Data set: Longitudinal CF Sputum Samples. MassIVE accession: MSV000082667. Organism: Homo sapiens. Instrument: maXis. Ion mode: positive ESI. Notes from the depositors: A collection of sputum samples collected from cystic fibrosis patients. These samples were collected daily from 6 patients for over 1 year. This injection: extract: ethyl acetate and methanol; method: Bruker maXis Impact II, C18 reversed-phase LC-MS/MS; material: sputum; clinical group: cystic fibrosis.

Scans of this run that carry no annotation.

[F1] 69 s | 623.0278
strong (>30%): 393.9851 455.9831 477.9875 540.0059 558.0146 623.0323

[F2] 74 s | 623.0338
strong (>30%): 475.9918 477.9884 540.0070 558.0212 623.0342
medium (5-30%): 247.9451

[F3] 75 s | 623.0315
strong (>30%): 477.9908 540.0046 558.0209 623.0366
medium (5-30%): 475.9958

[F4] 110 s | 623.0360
strong (>30%): 393.9717 415.9667 477.9897 540.0076 623.0339
medium (5-30%): 329.1729 455.9967

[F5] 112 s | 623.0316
strong (>30%): 477.9900 540.0081 558.0203 623.0281

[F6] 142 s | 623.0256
strong (>30%): 477.9940 540.0038 558.0251 623.0350

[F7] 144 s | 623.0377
strong (>30%): 393.9690 540.0055 558.0233 623.0311
medium (5-30%): 541.0139

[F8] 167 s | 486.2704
strong (>30%): 70.0599 127.0840 129.0998 155.0791 244.1289 283.1780 380.2275
medium (5-30%): 98.0551 126.0510 128.0857 139.0833 147.0723 156.0844 167.1154 186.1252 195.1117 245.1278 252.1316 312.1817 381.2345 477.2858 478.2888

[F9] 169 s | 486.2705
strong (>30%): 70.0602 127.0836 155.0792 244.1291 283.1772 380.2303
medium (5-30%): 98.0560 126.0523 128.0866 129.0989 147.0750 156.0809 167.1149 186.1235 195.1117 252.1338 284.1777 312.1778 360.7111 372.2273 381.2323 477.2823

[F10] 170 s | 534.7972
strong (>30%): 70.0596 126.0528 127.0832 155.0794 244.1295 283.1776 380.2313
medium (5-30%): 98.0570 128.0882 129.0989 147.0744 156.0839 167.1136 186.1235 195.1118 252.1339 312.1811 349.1922 360.7066 381.2330 477.2838 526.2971

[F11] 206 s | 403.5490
strong (>30%): 86.0915 136.0731 201.1240
medium (5-30%): 74.0539 102.0522 120.0624 129.1011 130.0488 136.0354 137.0773 156.1004 157.1066 173.1275 202.1206 229.1170 253.1641 314.6798 316.1782 327.6826 357.2184 373.6976 381.2370

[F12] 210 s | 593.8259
strong (>30%): 84.0395 84.0760 101.0668 102.0502 118.0831 129.0997 183.1118 229.1176 230.1164 242.1490 483.3281
medium (5-30%): 72.0756 86.0909 197.1631 241.0816 342.2520 370.2453 406.2477 406.7375 407.2372 455.3338 540.3529

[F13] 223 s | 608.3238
strong (>30%): 147.0738 159.0904 173.1272 217.0812 234.1087
medium (5-30%): 70.0591 86.0924 129.0973 130.0486 136.0713 169.1302 170.0605 201.1251 235.1118 254.1135 272.1244 284.1645 298.1551 299.1572 315.1819 371.1931 387.2019

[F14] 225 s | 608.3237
strong (>30%): 129.0989 130.0472 147.0738 159.0893 173.1260 217.0830 234.1079 315.1814
medium (5-30%): 70.0597 84.0765 86.0920 160.0933 169.1317 185.0911 199.0704 201.1208 216.0997 235.1126 254.1099 272.1221 298.1561 468.2450

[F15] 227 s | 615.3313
strong (>30%): 129.0990 130.0475 147.0740 159.0900 173.1271 234.1076
medium (5-30%): 70.0599 86.0908 160.0938 169.1327 199.0711 201.1234 217.0815 235.1110 268.1331 284.1591 286.1425 298.1575 315.1786 387.2000 430.2367 482.2616

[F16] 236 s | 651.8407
strong (>30%): 84.0763 129.0993 173.1268
medium (5-30%): 70.0601 86.0925 102.0515 130.1005 147.1109 155.1154 185.0904 187.0698 200.1377 201.1227 213.0860 226.1194 240.1344 258.1089 261.1558 342.1302 386.2030 457.2433 470.2280

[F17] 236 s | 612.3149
strong (>30%): 84.0763 86.0921 120.0773 129.0992 166.0853 173.1277 201.1250 213.0848
medium (5-30%): 155.1169 177.1019 200.1404 223.1061 240.1345 258.1069 258.1433 342.1340 386.2042 457.2384 470.2253 471.2906 528.2817 586.3197

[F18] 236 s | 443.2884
strong (>30%): 187.1421 229.1527
medium (5-30%): 70.0596 74.0534 86.0909 129.1006 183.1456 188.1456 215.1362 230.1617 231.1562

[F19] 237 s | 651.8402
strong (>30%): 84.0756 129.0989 173.1265
medium (5-30%): 70.0593 86.0917 102.0509 120.0793 159.0730 185.0937 185.1638 187.0699 200.1380 201.1237 213.0852 226.1182 228.1323 240.1324 258.1094 342.1285 569.3011
weak (<5%): 147.1096 457.2448

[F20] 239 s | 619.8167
strong (>30%): 84.0756 129.0992 133.0577 173.1267
medium (5-30%): 70.0598 86.0912 87.0506 120.0772 155.1161 185.0905 187.0697 200.1382 201.1229 213.0862 227.0659 240.1339 258.1086 342.1298 386.2036 457.2412 470.2271 586.3224

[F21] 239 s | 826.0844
strong (>30%): 129.0992 173.1271 201.1228
medium (5-30%): 84.0760 86.0923 130.1032 187.0726 200.1380 213.0849 240.1318 244.0927 258.1087 342.1294 386.2035 457.2428 470.2240 471.2945 528.2798 648.8463 657.3592 728.3938 826.0822

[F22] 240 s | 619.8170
strong (>30%): 84.0759 129.0992 173.1267 213.0856
medium (5-30%): 70.0598 84.0398 86.0918 102.0514 120.0775 133.0582 185.0905 187.0676 200.1375 201.1235 227.0665 240.1336 258.1098 342.1312 386.2041 457.2420 470.2252 586.3228

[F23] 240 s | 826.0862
strong (>30%): 129.1001 173.1267
medium (5-30%): 70.0598 84.0770 86.0907 130.1025 155.1158 187.0712 200.1365 201.1220 213.0891 240.1346 258.1130 342.1335 373.1728 453.2830 470.2256 471.2267 471.2940 528.2857 586.3170 728.3981

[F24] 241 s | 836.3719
strong (>30%): 185.0922 316.1860
medium (5-30%): 72.0762 86.0913 157.0944 216.0990 219.1331 226.0827 244.0928 311.1707 317.1905 339.1649 359.1265 403.2187 408.1911 425.2073 453.2134 455.1809 474.1883 582.2523 697.2797 796.3393

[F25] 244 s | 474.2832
strong (>30%): 84.0403 84.0759 86.0915 102.0505 120.0770 129.0986 201.0858
medium (5-30%): 70.0611 90.0508 103.0505 121.0798 157.1302 177.1042 182.1212 185.1268 185.1645 228.1377 242.1453 313.1920 327.2004 384.3003 412.2910

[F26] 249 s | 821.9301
strong (>30%): 129.0986 272.1717
medium (5-30%): 84.0766 86.0920 173.1274 175.1178 187.0689 200.1385 201.1238 240.1311 255.1466 258.1066 273.1754
weak (<5%): 130.1048 185.1045 213.0841 342.1312 429.2490 471.2941 586.3197 657.3643 728.3924

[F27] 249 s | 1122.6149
strong (>30%): 496.2607 514.2886 609.3380 610.3409
medium (5-30%): 214.1177 217.1182 283.1430 304.1528 328.1603 396.2267 497.2563 510.2654 515.2913 581.3336 582.3452 592.3109 627.3748 795.4624 819.4764 906.5016 907.5087 1122.6104

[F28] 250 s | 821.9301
strong (>30%): 129.0991 272.1716
medium (5-30%): 84.0768 86.0907 173.1269 175.1174 200.1374 201.1220 213.0872 240.1349 255.1476 258.1101 273.1728 457.2472
weak (<5%): 185.0918 187.0693 342.1333 386.2061 429.2496 470.2294 528.2797 586.3215

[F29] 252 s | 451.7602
strong (>30%): 173.1267 237.1349 254.1610
medium (5-30%): 70.0602 86.0923 113.0685 115.0841 120.0770 128.1052 174.1328 185.1006 195.1130 201.1204 212.1395 255.1613 259.1586 302.1708 332.1739 356.2073 373.2372 384.1994 401.2318

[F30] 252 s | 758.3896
strong (>30%): 187.1065
medium (5-30%): 70.0609 86.0912 173.0909 188.1082 201.0849 288.1565 532.3217
weak (<5%): 129.1019 153.0988 171.1111 199.1060 215.1413 357.1412 371.2001 428.2512 470.2262 494.7711 527.3163 589.2816 741.4400 758.3954
